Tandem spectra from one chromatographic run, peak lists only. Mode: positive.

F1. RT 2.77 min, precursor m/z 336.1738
high (> 20 %) | 112.0851 136.0731 165.0514 275.1462 292.1725
mid (5–20 %) | 119.0469 157.1057 182.0774 233.1242 320.1665

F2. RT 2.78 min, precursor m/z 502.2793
high (> 20 %) | 86.0955 132.0994 197.1252 215.1353 240.0938 242.1459 243.1303 260.1561
mid (5–20 %) | 101.0694 129.0635

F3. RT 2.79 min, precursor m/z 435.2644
high (> 20 %) | 175.1159 253.1613 288.1985 305.1555 435.2640
mid (5–20 %) | 86.0955 185.1004 270.1884 271.1731 289.2011

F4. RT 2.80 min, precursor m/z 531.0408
high (> 20 %) | 110.0695 148.0576 226.1145 228.0460 231.1200 251.1517 355.1556 422.2565 491.3112 519.3061

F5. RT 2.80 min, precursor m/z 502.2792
high (> 20 %) | 86.0955 132.0995 197.1250 215.1355 240.0938 242.1459 243.1303 260.1559
mid (5–20 %) | 101.0694 129.0635

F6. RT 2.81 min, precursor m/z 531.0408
high (> 20 %) | 110.0693 148.0577 185.0520 203.0626 226.1145 228.0466 231.1198 355.1554 491.3118 519.3058

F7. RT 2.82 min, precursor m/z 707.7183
high (> 20 %) | 226.1150 245.0720 262.0988 355.1546 519.3069 549.6370 549.9713 646.8764 647.3793 707.7183

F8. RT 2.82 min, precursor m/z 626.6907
high (> 20 %) | 110.0695 226.1144 231.1202 251.1476 355.1557 488.7932 519.3065 549.6371 549.9713 550.3069

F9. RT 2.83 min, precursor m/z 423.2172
high (> 20 %) | 136.0732 181.0941
mid (5–20 %) | 119.0471 132.0995 137.0763 147.0412 197.1251 202.0827 242.1459 243.1304

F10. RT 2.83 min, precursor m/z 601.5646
high (> 20 %) | 129.0999 226.1511
mid (5–20 %) | 84.0799 157.0942 216.1303 217.1309 231.1198 266.1562 310.1712 407.2222

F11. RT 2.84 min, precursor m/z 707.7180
high (> 20 %) | 129.0999 136.0732 226.1513 262.0991 292.1237 355.1553 549.6364 549.9708 646.8782 647.3773

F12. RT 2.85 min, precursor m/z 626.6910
high (> 20 %) | 110.0693 129.0995 226.1145 230.1084 231.1189 258.1034 355.1569 519.3054 549.6371 549.9713

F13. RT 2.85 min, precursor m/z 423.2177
high (> 20 %) | 136.0734 181.0943
mid (5–20 %) | 119.0472 132.0996 137.0767 147.0414 197.1255 242.1460 243.1306
low (≤ 5 %) | 202.0829

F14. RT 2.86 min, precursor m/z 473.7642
high (> 20 %) | 129.0999 136.0733
mid (5–20 %) | 132.0996 137.0764 169.1308 181.0942 197.1253 239.1464 240.1304 399.2542

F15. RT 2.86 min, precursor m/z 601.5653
high (> 20 %) | 129.1000 226.1513
mid (5–20 %) | 84.0799 130.1027 157.0948 216.1306 217.1306 266.1569 310.1712 407.2227

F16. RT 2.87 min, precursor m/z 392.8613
high (> 20 %) | 110.0694 129.1001 136.0736 226.1512 310.1709
mid (5–20 %) | 70.0647 84.0796 120.0786 266.1566 377.1862

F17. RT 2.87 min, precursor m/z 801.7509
high (> 20 %) | 129.1001 216.1309 226.1513 407.2219 801.7505
mid (5–20 %) | 157.0945 310.1711 408.2261 471.2846 741.3951

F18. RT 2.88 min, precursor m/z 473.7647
high (> 20 %) | 129.1002 136.0735
mid (5–20 %) | 132.0999 137.0768 147.0415 169.1311 181.0944 197.1256 239.1469 240.1307

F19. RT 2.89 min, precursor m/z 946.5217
high (> 20 %) | 257.1570 420.1821 946.5215
mid (5–20 %) | 239.1463 240.1306 292.1241 399.2534 527.3467 548.2744 815.4281

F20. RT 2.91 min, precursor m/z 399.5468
high (> 20 %) | 84.0801 120.0789 129.1002
mid (5–20 %) | 70.0650 110.0697 130.1033 216.1314 226.1519 231.1210 310.1713

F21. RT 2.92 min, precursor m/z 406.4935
high (> 20 %) | 84.0800 86.0956 120.0789 129.1000
mid (5–20 %) | 132.0999 136.0735 197.1623 216.0948 268.1370 355.1680

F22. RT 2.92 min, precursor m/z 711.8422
high (> 20 %) | 129.1001 157.0584 202.0792 207.1211 235.1156 285.1151 297.1872 303.1254 384.1825 600.3048

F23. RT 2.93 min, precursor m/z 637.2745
high (> 20 %) | 185.0894 217.0789 253.1147 350.1663 351.1692
mid (5–20 %) | 157.0948 189.0845 288.1150 312.1147 421.2024

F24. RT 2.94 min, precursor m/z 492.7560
high (> 20 %) | 86.0958 136.0734 185.1622 201.1204 227.1107 229.1155 244.1374 357.2204 366.1610 382.2400

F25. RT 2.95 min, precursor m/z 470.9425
high (> 20 %) | 86.0958 110.0701 129.1007 136.0731 173.1259 187.1049 216.0954 226.1157 258.1420 372.2190

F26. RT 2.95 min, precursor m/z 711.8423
high (> 20 %) | 129.1009 157.0589 202.0797 207.1214 235.1152 285.1157 297.1877 303.1253 384.1822 600.3054

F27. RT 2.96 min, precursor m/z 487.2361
high (> 20 %) | 136.0736
mid (5–20 %) | 119.0474 129.1005 137.0768 147.0416 181.0945 226.1156 292.1253 390.1606 407.1872

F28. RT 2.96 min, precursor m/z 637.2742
high (> 20 %) | 185.0893 217.0787 253.1146 350.1662 351.1688
mid (5–20 %) | 157.0947 189.0840 288.1147 312.1147 421.2028

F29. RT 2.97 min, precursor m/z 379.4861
high (> 20 %) | 84.0437 84.0802 86.0955 129.1001 130.0479 136.0737 148.0580 225.1673 253.1622 270.1882

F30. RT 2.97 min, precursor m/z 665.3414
high (> 20 %) | 136.0734 181.0944 199.1777 227.1720 258.1041 259.0893 276.1147 292.1249 422.1501 439.1761

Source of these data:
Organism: Mus musculus
MS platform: impact
Method: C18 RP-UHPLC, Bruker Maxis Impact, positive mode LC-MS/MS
